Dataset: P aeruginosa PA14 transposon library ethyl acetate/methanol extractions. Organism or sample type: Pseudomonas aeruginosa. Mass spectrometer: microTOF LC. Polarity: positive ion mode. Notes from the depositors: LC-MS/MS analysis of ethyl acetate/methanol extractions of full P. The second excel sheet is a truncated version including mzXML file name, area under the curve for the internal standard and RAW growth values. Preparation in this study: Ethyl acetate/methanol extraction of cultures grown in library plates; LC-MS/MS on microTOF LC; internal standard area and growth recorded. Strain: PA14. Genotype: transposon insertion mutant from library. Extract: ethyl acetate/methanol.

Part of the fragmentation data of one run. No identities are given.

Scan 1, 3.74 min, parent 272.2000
272.201 <1.00>, 184.076 <0.39>, 172.074 <0.31>, 270.184 <0.31>, 159.068 <0.28>, 185.080 <0.15>, 186.092 <0.13>, 198.085 <0.07>, 158.064 <0.06>, 187.095 <0.05>, 160.068 <0.05>, 132.096 <0.04>, 145.046 <0.03>, 168.081 <0.03>, 212.108 <0.03>, 214.114 <0.03>, 146.066 <0.03>, 200.103 <0.03>, 207.057 <0.03>, 152.877 <0.03>, 176.071 <0.03>, 162.058 <0.02>, 260.846 <0.02>, 178.039 <0.02>, 269.852 <0.02>, 116.051 <0.02>, 235.058 <0.02>, 256.142 <0.02>

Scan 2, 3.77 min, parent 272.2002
272.201 <1.00>, 270.186 <0.45>, 159.066 <0.34>, 184.073 <0.30>, 172.074 <0.21>, 185.079 <0.18>, 186.086 <0.10>, 160.067 <0.09>, 198.091 <0.07>, 168.077 <0.07>, 188.070 <0.07>, 175.064 <0.05>, 228.286 <0.05>, 200.087 <0.03>, 173.080 <0.03>, 199.118 <0.03>, 174.097 <0.03>, 145.049 <0.03>, 228.094 <0.03>, 156.803 <0.03>, 202.088 <0.03>, 162.050 <0.02>, 214.119 <0.02>, 120.047 <0.02>, 146.066 <0.02>, 152.152 <0.02>

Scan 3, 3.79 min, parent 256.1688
198.092 <1.00>, 186.056 <0.41>, 184.074 <0.39>, 172.076 <0.36>, 183.067 <0.34>, 159.067 <0.28>, 162.056 <0.19>, 185.081 <0.18>, 146.060 <0.18>, 175.066 <0.16>, 212.109 <0.16>, 160.071 <0.13>, 188.071 <0.11>, 147.070 <0.11>, 195.108 <0.08>, 199.097 <0.08>, 174.054 <0.08>, 202.081 <0.06>, 166.059 <0.06>, 176.071 <0.06>, 196.079 <0.06>, 155.060 <0.05>, 156.080 <0.05>, 240.136 <0.05>, 129.068 <0.05>, 216.125 <0.05>, 197.086 <0.04>, 91.059 <0.04>

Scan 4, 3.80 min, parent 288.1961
288.197 <1.00>, 159.067 <0.54>, 270.182 <0.51>, 184.074 <0.50>, 286.183 <0.38>, 162.052 <0.26>, 175.060 <0.25>, 160.068 <0.22>, 172.074 <0.18>, 271.186 <0.15>, 145.050 <0.15>, 198.089 <0.14>, 212.113 <0.13>, 173.081 <0.12>, 158.060 <0.11>, 240.134 <0.11>, 130.074 <0.10>, 176.066 <0.10>, 189.074 <0.09>, 279.152 <0.08>, 187.098 <0.07>, 185.076 <0.06>, 105.036 <0.06>, 188.065 <0.06>, 156.085 <0.06>, 249.946 <0.06>, 167.071 <0.05>, 183.057 <0.05>

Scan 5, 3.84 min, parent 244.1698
244.168 <1.00>, 159.068 <0.49>, 184.076 <0.47>, 242.154 <0.34>, 185.081 <0.28>, 172.074 <0.20>, 160.072 <0.08>, 175.063 <0.07>, 168.080 <0.07>, 186.086 <0.06>, 173.081 <0.06>, 169.086 <0.04>, 198.102 <0.02>, 130.067 <0.02>, 132.044 <0.02>, 161.083 <0.02>, 183.075 <0.02>, 174.076 <0.02>, 105.042 <0.01>, 69.031 <0.01>, 200.072 <0.01>, 79.040 <0.01>, 170.058 <0.01>, 139.057 <0.01>, 194.077 <0.01>, 144.070 <0.01>, 146.061 <0.01>, 167.067 <0.01>

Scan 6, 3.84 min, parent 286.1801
286.183 <1.00>, 159.069 <0.54>, 175.064 <0.52>, 198.094 <0.34>, 162.054 <0.30>, 186.083 <0.29>, 184.076 <0.28>, 284.195 <0.24>, 200.076 <0.18>, 146.058 <0.17>, 158.057 <0.16>, 176.071 <0.15>, 185.087 <0.15>, 145.051 <0.14>, 183.071 <0.14>, 130.067 <0.13>, 227.122 <0.13>, 270.188 <0.12>, 190.084 <0.11>, 144.047 <0.11>, 172.080 <0.11>, 176.147 <0.09>, 180.086 <0.09>, 212.103 <0.09>, 167.062 <0.09>, 170.067 <0.08>, 226.124 <0.08>, 214.077 <0.07>

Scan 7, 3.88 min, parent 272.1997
272.199 <1.00>, 270.183 <0.44>, 159.067 <0.40>, 184.072 <0.27>, 172.074 <0.26>, 185.081 <0.15>, 186.087 <0.10>, 160.075 <0.08>, 146.058 <0.06>, 168.079 <0.05>, 176.068 <0.04>, 173.078 <0.04>, 187.096 <0.03>, 175.062 <0.03>, 198.089 <0.03>, 205.080 <0.02>, 199.094 <0.02>, 200.099 <0.02>, 214.124 <0.02>, 155.076 <0.02>, 145.058 <0.02>, 161.082 <0.02>, 169.084 <0.02>, 227.094 <0.02>, 162.066 <0.01>, 189.083 <0.01>, 242.152 <0.01>, 247.985 <0.01>

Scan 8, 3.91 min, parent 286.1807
286.178 <1.00>, 159.070 <0.40>, 184.073 <0.39>, 198.090 <0.32>, 175.058 <0.29>, 183.068 <0.19>, 172.077 <0.15>, 146.063 <0.15>, 162.055 <0.13>, 188.065 <0.13>, 160.072 <0.12>, 214.115 <0.12>, 212.113 <0.11>, 241.137 <0.11>, 186.054 <0.10>, 268.155 <0.09>, 147.072 <0.09>, 185.082 <0.09>, 202.085 <0.09>, 173.075 <0.08>, 161.078 <0.08>, 167.071 <0.08>, 269.178 <0.08>, 201.102 <0.07>, 244.169 <0.07>, 130.067 <0.07>, 139.050 <0.06>, 158.063 <0.06>

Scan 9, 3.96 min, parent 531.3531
260.164 <1.00>, 270.186 <0.96>, 272.204 <0.66>, 261.164 <0.41>, 273.204 <0.20>, 271.187 <0.17>, 408.676 <0.12>, 185.081 <0.11>, 274.225 <0.10>, 342.275 <0.08>, 275.131 <0.07>, 480.233 <0.07>, 315.088 <0.07>, 357.188 <0.07>, 297.134 <0.06>, 155.076 <0.06>, 251.117 <0.06>, 391.288 <0.06>

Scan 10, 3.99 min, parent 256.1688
186.056 <1.00>, 175.062 <0.65>, 159.066 <0.56>, 256.169 <0.41>, 184.074 <0.31>, 146.059 <0.31>, 188.072 <0.28>, 172.079 <0.28>, 202.087 <0.28>, 198.094 <0.17>, 195.091 <0.12>, 134.059 <0.10>, 147.060 <0.10>, 201.071 <0.10>, 167.120 <0.09>, 190.084 <0.09>, 93.071 <0.09>, 168.094 <0.09>, 175.229 <0.09>, 185.081 <0.08>, 183.066 <0.07>, 200.086 <0.07>, 199.109 <0.06>

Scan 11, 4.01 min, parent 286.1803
286.183 <1.00>, 198.092 <0.41>, 159.067 <0.31>, 175.061 <0.28>, 184.072 <0.27>, 158.060 <0.20>, 146.059 <0.17>, 162.054 <0.17>, 172.076 <0.16>, 186.069 <0.13>, 240.137 <0.10>, 160.071 <0.09>, 212.106 <0.09>, 185.075 <0.09>, 199.099 <0.09>, 188.072 <0.08>, 183.067 <0.08>, 176.070 <0.07>, 268.171 <0.06>, 156.077 <0.06>, 111.981 <0.06>, 228.129 <0.06>, 144.044 <0.05>, 270.180 <0.05>, 284.195 <0.05>, 91.053 <0.04>, 214.125 <0.04>, 227.132 <0.04>

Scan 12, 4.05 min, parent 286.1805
286.179 <1.00>, 159.067 <0.65>, 198.091 <0.56>, 184.073 <0.42>, 175.061 <0.35>, 172.076 <0.27>, 186.089 <0.23>, 158.061 <0.17>, 199.095 <0.17>, 162.049 <0.17>, 214.125 <0.13>, 185.086 <0.12>, 174.057 <0.12>, 240.141 <0.11>, 268.165 <0.09>, 183.067 <0.09>, 226.125 <0.08>, 284.199 <0.08>, 176.066 <0.08>, 188.066 <0.08>, 212.109 <0.07>, 160.080 <0.07>, 202.085 <0.07>, 144.041 <0.06>, 146.062 <0.06>, 192.066 <0.06>, 168.085 <0.06>, 216.105 <0.06>

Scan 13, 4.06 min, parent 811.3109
425.137 <1.00>, 426.139 <0.20>, 427.152 <0.11>, 290.164 <0.10>, 369.005 <0.09>, 273.199 <0.07>, 288.917 <0.07>, 310.173 <0.07>, 578.201 <0.06>, 409.178 <0.06>, 399.106 <0.05>

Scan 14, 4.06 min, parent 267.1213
184.079 <1.00>, 185.085 <0.37>, 172.076 <0.34>, 168.080 <0.32>, 159.065 <0.31>, 198.093 <0.23>, 186.091 <0.17>, 183.069 <0.16>, 102.866 <0.12>, 138.081 <0.10>, 210.085 <0.10>, 196.071 <0.08>, 173.086 <0.08>, 205.080 <0.08>, 245.132 <0.07>

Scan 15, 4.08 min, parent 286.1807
286.180 <1.00>, 159.067 <0.53>, 184.077 <0.40>, 198.090 <0.33>, 175.064 <0.24>, 172.074 <0.24>, 284.200 <0.16>, 162.055 <0.15>, 188.068 <0.14>, 158.061 <0.13>, 212.109 <0.12>, 186.085 <0.12>, 156.081 <0.10>, 199.098 <0.10>, 174.054 <0.09>, 185.083 <0.09>, 183.073 <0.09>, 160.073 <0.09>, 268.166 <0.08>, 270.187 <0.07>, 146.056 <0.06>, 170.058 <0.06>, 200.100 <0.06>, 226.128 <0.06>, 240.142 <0.05>, 203.093 <0.05>, 171.061 <0.05>, 147.063 <0.04>

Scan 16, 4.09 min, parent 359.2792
260.164 <1.00>, 261.171 <0.20>, 258.186 <0.11>, 229.157 <0.08>, 175.061 <0.08>, 153.137 <0.07>, 197.090 <0.07>, 147.061 <0.06>, 239.082 <0.05>, 328.916 <0.05>, 208.186 <0.05>, 268.990 <0.04>

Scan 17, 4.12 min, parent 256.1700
186.058 <1.00>, 175.062 <0.96>, 159.067 <0.94>, 172.074 <0.87>, 256.170 <0.80>, 184.074 <0.42>, 147.071 <0.37>, 168.080 <0.22>, 188.071 <0.18>, 214.090 <0.17>, 202.088 <0.15>, 158.062 <0.14>, 201.085 <0.12>, 116.044 <0.11>, 185.081 <0.10>, 160.076 <0.10>, 176.067 <0.10>, 197.063 <0.10>, 188.138 <0.10>, 192.075 <0.10>, 195.117 <0.10>, 196.071 <0.10>, 200.072 <0.09>, 146.064 <0.08>, 189.065 <0.08>, 216.106 <0.08>, 173.089 <0.07>, 161.054 <0.07>

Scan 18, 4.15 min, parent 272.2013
272.202 <1.00>, 159.067 <0.44>, 270.187 <0.44>, 184.076 <0.37>, 172.075 <0.24>, 185.082 <0.20>, 186.090 <0.07>, 173.079 <0.06>, 160.073 <0.05>, 198.092 <0.04>, 168.082 <0.03>, 175.061 <0.03>, 147.069 <0.02>, 214.125 <0.02>, 199.094 <0.02>, 229.168 <0.01>, 187.100 <0.01>, 158.060 <0.01>, 146.055 <0.01>, 145.051 <0.01>, 162.050 <0.01>

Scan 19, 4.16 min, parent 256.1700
175.064 <1.00>, 256.169 <0.46>, 159.066 <0.42>, 184.073 <0.41>, 186.056 <0.36>, 146.060 <0.21>, 185.078 <0.20>, 172.073 <0.14>, 188.069 <0.12>, 147.067 <0.07>, 168.078 <0.05>, 170.058 <0.05>, 200.063 <0.05>, 173.081 <0.05>, 227.074 <0.05>, 117.064 <0.05>, 189.078 <0.04>, 158.064 <0.04>, 198.094 <0.04>, 187.064 <0.03>, 252.953 <0.03>, 190.084 <0.03>, 174.055 <0.03>, 195.117 <0.02>, 202.096 <0.02>

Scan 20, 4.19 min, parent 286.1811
286.180 <1.00>, 159.067 <0.61>, 198.091 <0.48>, 184.077 <0.36>, 175.061 <0.26>, 172.075 <0.24>, 162.055 <0.15>, 158.061 <0.14>, 186.081 <0.13>, 212.104 <0.11>, 188.068 <0.11>, 185.078 <0.09>, 284.200 <0.09>, 183.063 <0.09>, 240.135 <0.07>, 199.096 <0.06>, 270.183 <0.06>, 174.055 <0.06>, 160.073 <0.05>, 226.121 <0.05>, 176.068 <0.05>, 173.081 <0.05>, 146.060 <0.05>, 130.066 <0.05>, 201.083 <0.04>, 254.154 <0.03>, 168.079 <0.03>, 200.094 <0.03>

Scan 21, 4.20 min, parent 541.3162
270.183 <1.00>, 272.198 <0.80>, 271.188 <0.22>, 273.204 <0.14>, 286.187 <0.09>, 327.288 <0.07>, 282.163 <0.06>, 288.202 <0.05>, 211.121 <0.05>, 280.154 <0.05>, 500.187 <0.05>, 283.160 <0.04>, 363.175 <0.04>, 170.091 <0.04>, 310.162 <0.04>, 284.202 <0.03>

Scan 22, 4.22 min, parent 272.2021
272.202 <1.00>, 270.186 <0.48>, 159.067 <0.38>, 184.075 <0.29>, 172.075 <0.21>, 185.081 <0.17>, 186.087 <0.08>, 160.071 <0.05>, 173.082 <0.05>, 175.062 <0.04>, 198.090 <0.04>, 168.080 <0.03>, 162.052 <0.02>, 214.123 <0.01>, 158.059 <0.01>, 199.097 <0.01>, 183.066 <0.01>, 161.077 <0.01>, 145.054 <0.01>

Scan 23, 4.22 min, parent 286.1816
286.180 <1.00>, 159.067 <0.68>, 198.092 <0.50>, 175.060 <0.39>, 184.075 <0.31>, 172.073 <0.30>, 186.083 <0.25>, 162.054 <0.17>, 158.060 <0.13>, 212.106 <0.13>, 183.069 <0.13>, 185.082 <0.13>, 284.198 <0.11>, 199.095 <0.09>, 146.058 <0.08>, 188.069 <0.07>, 173.084 <0.07>, 160.073 <0.07>, 147.071 <0.07>, 240.135 <0.07>, 176.065 <0.06>, 268.170 <0.06>, 130.059 <0.06>, 270.183 <0.06>, 202.088 <0.06>, 200.075 <0.05>, 189.074 <0.05>, 226.125 <0.05>

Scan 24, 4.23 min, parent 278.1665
175.062 <1.00>, 276.159 <0.32>, 188.071 <0.27>, 202.086 <0.19>, 176.065 <0.11>, 146.061 <0.08>, 147.066 <0.08>, 178.047 <0.07>, 203.089 <0.04>, 148.075 <0.03>, 160.070 <0.03>, 222.258 <0.03>, 133.049 <0.03>, 163.049 <0.03>, 161.086 <0.02>, 129.055 <0.02>, 162.058 <0.02>, 275.180 <0.02>, 157.050 <0.02>, 177.068 <0.02>, 190.083 <0.02>

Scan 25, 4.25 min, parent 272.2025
272.202 <1.00>, 159.068 <0.46>, 270.186 <0.45>, 184.076 <0.38>, 172.076 <0.25>, 185.082 <0.18>, 186.089 <0.06>, 160.072 <0.06>, 173.081 <0.06>, 168.080 <0.05>, 198.092 <0.03>, 175.063 <0.02>, 188.071 <0.02>, 130.066 <0.01>, 187.093 <0.01>, 199.096 <0.01>, 158.060 <0.01>, 146.060 <0.01>

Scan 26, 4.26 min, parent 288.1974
288.196 <1.00>, 159.068 <0.34>, 286.181 <0.32>, 198.092 <0.23>, 184.075 <0.18>, 175.063 <0.18>, 186.085 <0.11>, 158.061 <0.09>, 162.054 <0.08>, 172.075 <0.08>, 160.071 <0.06>, 188.070 <0.06>, 214.122 <0.05>, 174.053 <0.04>, 183.066 <0.04>, 173.081 <0.03>, 226.122 <0.03>, 176.067 <0.03>, 270.194 <0.03>, 199.096 <0.03>, 240.132 <0.03>, 146.058 <0.03>, 185.084 <0.03>, 187.095 <0.03>, 212.110 <0.02>, 200.103 <0.02>, 120.039 <0.02>, 147.067 <0.02>

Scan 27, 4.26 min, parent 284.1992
198.091 <1.00>, 184.075 <0.79>, 159.068 <0.52>, 284.199 <0.50>, 175.063 <0.39>, 172.076 <0.35>, 158.061 <0.30>, 183.064 <0.29>, 199.097 <0.23>, 156.078 <0.21>, 185.081 <0.21>, 186.054 <0.19>, 240.138 <0.16>, 168.077 <0.14>, 160.072 <0.13>, 130.067 <0.12>, 212.110 <0.12>, 226.119 <0.12>, 146.058 <0.11>, 202.085 <0.10>, 188.068 <0.10>, 118.064 <0.09>, 162.053 <0.09>, 176.069 <0.09>, 173.088 <0.08>, 174.051 <0.08>, 201.074 <0.08>, 132.049 <0.08>

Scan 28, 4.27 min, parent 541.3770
272.199 <1.00>, 270.185 <0.88>, 271.190 <0.26>, 273.200 <0.22>, 286.177 <0.06>, 220.835 <0.04>, 349.149 <0.04>, 185.072 <0.04>, 159.070 <0.04>, 274.201 <0.03>, 284.208 <0.03>, 270.970 <0.03>, 328.223 <0.03>, 160.068 <0.03>, 173.081 <0.03>, 258.137 <0.03>, 437.184 <0.03>, 167.161 <0.03>, 268.994 <0.03>, 288.203 <0.03>, 287.176 <0.03>, 395.472 <0.02>, 174.097 <0.02>, 270.833 <0.02>, 184.077 <0.02>, 395.282 <0.02>, 396.284 <0.02>, 169.087 <0.02>

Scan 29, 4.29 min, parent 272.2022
272.202 <1.00>, 159.068 <0.46>, 270.187 <0.45>, 184.076 <0.32>, 172.075 <0.23>, 185.082 <0.17>, 186.089 <0.07>, 173.081 <0.05>, 168.080 <0.05>, 160.073 <0.05>, 198.090 <0.03>, 158.063 <0.02>, 175.064 <0.02>, 145.050 <0.01>, 199.095 <0.01>, 187.094 <0.01>, 200.106 <0.01>

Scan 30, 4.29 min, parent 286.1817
286.181 <1.00>, 159.068 <0.93>, 184.074 <0.48>, 198.091 <0.36>, 172.075 <0.34>, 175.063 <0.26>, 162.055 <0.25>, 158.061 <0.23>, 188.070 <0.16>, 284.205 <0.15>, 212.108 <0.13>, 183.069 <0.11>, 176.071 <0.10>, 185.082 <0.09>, 270.188 <0.09>, 160.075 <0.08>, 199.097 <0.07>, 173.078 <0.06>, 171.067 <0.06>, 186.078 <0.06>, 226.121 <0.06>, 144.044 <0.06>, 214.126 <0.06>, 200.099 <0.05>, 147.067 <0.05>, 174.055 <0.05>, 240.141 <0.05>, 268.167 <0.05>

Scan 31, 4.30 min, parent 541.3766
270.185 <1.00>, 272.202 <0.49>, 271.190 <0.19>, 273.203 <0.12>, 286.180 <0.09>, 268.165 <0.03>, 284.198 <0.03>, 440.884 <0.03>, 425.403 <0.03>, 112.082 <0.02>, 358.092 <0.02>

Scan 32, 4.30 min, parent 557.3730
272.200 <1.00>, 270.186 <0.72>, 286.180 <0.49>, 288.196 <0.43>, 287.183 <0.17>, 273.200 <0.15>, 271.186 <0.09>, 289.196 <0.09>, 299.223 <0.06>, 268.165 <0.05>, 284.196 <0.05>, 288.907 <0.04>, 459.016 <0.04>, 298.221 <0.04>, 360.194 <0.04>, 553.427 <0.04>, 255.153 <0.04>, 296.212 <0.04>, 185.090 <0.04>, 411.270 <0.04>, 173.072 <0.03>, 415.209 <0.03>, 462.957 <0.03>, 283.150 <0.03>, 294.175 <0.03>, 174.055 <0.03>, 216.115 <0.03>, 274.187 <0.03>

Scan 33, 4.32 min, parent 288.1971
288.197 <1.00>, 159.067 <0.43>, 286.180 <0.35>, 198.091 <0.20>, 186.088 <0.17>, 172.074 <0.17>, 184.075 <0.14>, 175.062 <0.11>, 162.054 <0.10>, 160.071 <0.08>, 185.077 <0.08>, 188.069 <0.08>, 183.068 <0.08>, 158.060 <0.07>, 199.097 <0.05>, 212.105 <0.04>, 200.103 <0.03>, 270.182 <0.03>, 176.067 <0.03>, 173.078 <0.03>, 147.067 <0.03>, 240.137 <0.03>, 226.121 <0.03>, 146.058 <0.03>, 202.083 <0.02>, 130.062 <0.02>, 214.119 <0.02>, 131.065 <0.02>

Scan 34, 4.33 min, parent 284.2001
198.091 <1.00>, 184.075 <0.75>, 159.067 <0.50>, 284.200 <0.33>, 183.067 <0.29>, 186.057 <0.27>, 212.104 <0.21>, 226.125 <0.21>, 172.074 <0.20>, 175.062 <0.20>, 158.062 <0.16>, 174.056 <0.14>, 240.135 <0.14>, 162.055 <0.12>, 188.071 <0.11>, 185.083 <0.11>, 170.063 <0.11>, 130.065 <0.10>, 146.061 <0.10>, 160.074 <0.09>, 199.093 <0.09>, 145.049 <0.07>, 268.175 <0.07>, 176.066 <0.07>, 132.045 <0.07>, 147.070 <0.07>, 202.083 <0.07>, 156.078 <0.05>

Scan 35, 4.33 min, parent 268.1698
184.076 <1.00>, 185.082 <0.57>, 159.068 <0.24>, 172.075 <0.20>, 198.092 <0.11>, 168.081 <0.09>, 186.091 <0.07>, 160.074 <0.03>, 183.067 <0.03>, 158.058 <0.03>, 199.097 <0.03>

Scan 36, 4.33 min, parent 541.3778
270.185 <1.00>, 272.202 <0.84>, 271.189 <0.17>, 273.206 <0.13>, 286.183 <0.03>, 159.068 <0.02>, 365.695 <0.02>

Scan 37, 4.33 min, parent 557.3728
270.185 <1.00>, 286.181 <0.79>, 272.202 <0.75>, 288.199 <0.63>, 271.192 <0.35>, 287.181 <0.16>, 273.204 <0.14>, 178.081 <0.05>, 289.204 <0.05>, 284.200 <0.05>, 351.129 <0.05>, 174.097 <0.05>, 159.070 <0.04>, 280.165 <0.04>, 285.202 <0.04>, 188.059 <0.04>, 298.217 <0.04>, 437.205 <0.04>, 450.520 <0.04>, 543.143 <0.04>, 316.890 <0.03>, 292.177 <0.03>, 515.443 <0.03>, 409.295 <0.03>, 212.114 <0.03>, 216.134 <0.03>, 360.169 <0.03>, 390.154 <0.03>

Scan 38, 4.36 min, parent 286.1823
286.183 <1.00>, 198.092 <0.54>, 184.075 <0.40>, 159.068 <0.38>, 172.076 <0.18>, 158.059 <0.18>, 183.068 <0.15>, 185.080 <0.11>, 162.055 <0.11>, 199.097 <0.10>, 175.063 <0.08>, 160.073 <0.07>, 212.108 <0.07>, 174.054 <0.07>, 188.070 <0.07>, 240.140 <0.06>, 226.123 <0.05>, 146.058 <0.04>, 156.080 <0.04>, 284.205 <0.04>, 173.081 <0.04>, 130.064 <0.03>, 176.068 <0.03>, 171.069 <0.03>, 186.074 <0.03>, 145.053 <0.03>, 268.170 <0.02>, 197.085 <0.02>

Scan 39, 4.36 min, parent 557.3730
286.181 <1.00>, 270.187 <0.73>, 272.202 <0.51>, 271.188 <0.28>, 287.184 <0.16>, 288.197 <0.16>, 273.203 <0.08>, 284.193 <0.05>, 184.077 <0.04>, 159.072 <0.04>, 289.202 <0.03>, 244.166 <0.03>, 411.025 <0.03>, 172.080 <0.03>, 274.202 <0.03>, 292.164 <0.03>, 431.062 <0.03>, 186.085 <0.03>, 245.103 <0.03>, 120.047 <0.02>, 174.054 <0.02>, 198.090 <0.02>, 144.039 <0.02>, 199.095 <0.02>

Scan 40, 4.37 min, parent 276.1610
274.183 <1.00>, 175.063 <0.31>, 273.205 <0.20>, 173.080 <0.10>, 188.074 <0.10>, 176.066 <0.06>, 147.066 <0.06>, 146.059 <0.06>, 174.084 <0.04>, 160.073 <0.04>, 172.075 <0.04>, 202.088 <0.03>, 189.061 <0.03>, 158.059 <0.02>

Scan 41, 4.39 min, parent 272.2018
272.202 <1.00>, 159.068 <0.37>, 270.187 <0.32>, 184.076 <0.29>, 172.075 <0.23>, 185.081 <0.15>, 160.071 <0.05>, 186.088 <0.05>, 175.062 <0.04>, 173.079 <0.04>, 168.081 <0.03>, 198.091 <0.02>, 188.072 <0.02>, 158.059 <0.02>, 130.066 <0.01>, 147.067 <0.01>

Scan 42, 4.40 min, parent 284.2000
198.091 <1.00>, 159.067 <0.85>, 184.075 <0.76>, 186.059 <0.59>, 284.196 <0.58>, 175.063 <0.47>, 162.055 <0.40>, 183.071 <0.32>, 172.072 <0.30>, 158.058 <0.28>, 160.075 <0.27>, 146.060 <0.27>, 174.054 <0.27>, 170.058 <0.23>, 185.084 <0.19>, 130.059 <0.16>, 240.142 <0.15>, 147.066 <0.15>, 199.097 <0.15>, 188.070 <0.13>, 167.077 <0.13>, 200.069 <0.13>, 226.126 <0.12>, 201.080 <0.12>, 173.085 <0.12>, 176.068 <0.11>, 210.092 <0.11>, 202.080 <0.10>

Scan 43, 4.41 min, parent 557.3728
272.201 <1.00>, 270.187 <0.75>, 288.199 <0.69>, 286.181 <0.35>, 289.201 <0.13>, 271.193 <0.13>, 273.203 <0.11>, 284.201 <0.11>, 224.918 <0.08>, 159.062 <0.07>, 162.048 <0.07>, 298.215 <0.07>, 185.081 <0.06>, 270.060 <0.05>, 83.091 <0.05>, 186.092 <0.05>, 274.169 <0.05>, 459.371 <0.05>, 437.251 <0.04>, 71.085 <0.04>, 285.192 <0.04>, 283.193 <0.04>, 140.073 <0.04>, 275.035 <0.03>, 287.182 <0.03>, 360.157 <0.03>, 336.872 <0.03>, 187.099 <0.03>

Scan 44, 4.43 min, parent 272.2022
272.202 <1.00>, 270.186 <0.47>, 184.076 <0.45>, 159.068 <0.42>, 172.076 <0.22>, 185.081 <0.22>, 186.088 <0.09>, 173.080 <0.06>, 160.072 <0.05>, 168.080 <0.04>, 175.061 <0.04>, 198.091 <0.04>, 158.059 <0.01>, 188.071 <0.01>, 214.124 <0.01>

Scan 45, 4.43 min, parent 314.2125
314.210 <1.00>, 159.066 <0.58>, 172.075 <0.44>, 162.056 <0.32>, 184.077 <0.26>, 312.194 <0.17>, 186.084 <0.16>, 196.078 <0.15>, 198.088 <0.15>, 146.058 <0.14>, 188.070 <0.14>, 174.052 <0.13>, 163.058 <0.12>, 160.072 <0.11>, 158.058 <0.10>, 175.062 <0.09>, 230.116 <0.07>, 133.049 <0.07>, 144.047 <0.07>, 209.079 <0.06>, 260.064 <0.06>, 176.062 <0.06>, 216.096 <0.06>, 187.055 <0.06>, 238.127 <0.06>, 297.287 <0.06>, 161.993 <0.05>, 177.078 <0.05>

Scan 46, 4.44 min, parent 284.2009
284.204 <1.00>, 159.066 <0.59>, 172.074 <0.38>, 186.056 <0.24>, 198.091 <0.22>, 184.075 <0.21>, 175.062 <0.20>, 158.057 <0.11>, 160.071 <0.10>, 174.052 <0.08>, 185.078 <0.08>, 188.072 <0.06>, 199.097 <0.06>, 130.061 <0.06>, 147.068 <0.05>, 183.070 <0.05>, 226.119 <0.05>, 146.061 <0.05>, 212.111 <0.05>, 145.053 <0.05>, 201.079 <0.04>, 214.115 <0.04>, 182.093 <0.03>, 161.052 <0.03>, 132.044 <0.03>, 176.075 <0.03>, 196.109 <0.03>, 213.108 <0.03>

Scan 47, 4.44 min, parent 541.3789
270.184 <1.00>, 272.200 <0.43>, 271.187 <0.19>, 273.205 <0.07>

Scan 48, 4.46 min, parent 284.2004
284.198 <1.00>, 159.067 <0.82>, 160.074 <0.38>, 172.076 <0.36>, 175.062 <0.30>, 184.072 <0.26>, 186.059 <0.25>, 198.090 <0.24>, 188.073 <0.20>, 146.060 <0.11>, 200.103 <0.11>, 174.054 <0.11>, 185.085 <0.10>, 130.065 <0.08>, 176.070 <0.07>, 133.049 <0.06>, 173.088 <0.06>, 281.062 <0.06>, 170.066 <0.06>, 158.053 <0.05>, 240.148 <0.05>, 116.050 <0.05>, 212.106 <0.05>, 197.080 <0.05>, 147.069 <0.04>, 202.099 <0.04>, 231.039 <0.04>, 161.082 <0.04>

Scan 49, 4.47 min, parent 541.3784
272.201 <1.00>, 270.185 <0.57>, 273.203 <0.13>, 271.188 <0.08>

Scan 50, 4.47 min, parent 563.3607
272.202 <1.00>, 294.184 <0.96>, 273.205 <0.88>, 288.195 <0.81>, 292.167 <0.43>, 289.199 <0.34>, 469.729 <0.18>, 153.121 <0.15>, 270.183 <0.14>, 298.209 <0.13>, 261.113 <0.13>, 525.841 <0.12>, 275.998 <0.09>, 274.192 <0.09>, 222.011 <0.08>, 295.173 <0.08>, 310.185 <0.08>, 312.189 <0.07>, 293.208 <0.07>, 379.127 <0.07>, 236.105 <0.07>, 277.100 <0.07>, 288.906 <0.06>, 271.918 <0.05>, 275.157 <0.05>

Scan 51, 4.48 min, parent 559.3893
272.200 <1.00>, 288.194 <0.77>, 270.187 <0.35>, 273.206 <0.25>, 289.197 <0.13>, 271.184 <0.08>, 286.187 <0.05>, 190.162 <0.03>, 272.053 <0.03>, 292.171 <0.03>, 405.357 <0.03>, 487.988 <0.02>, 185.081 <0.02>
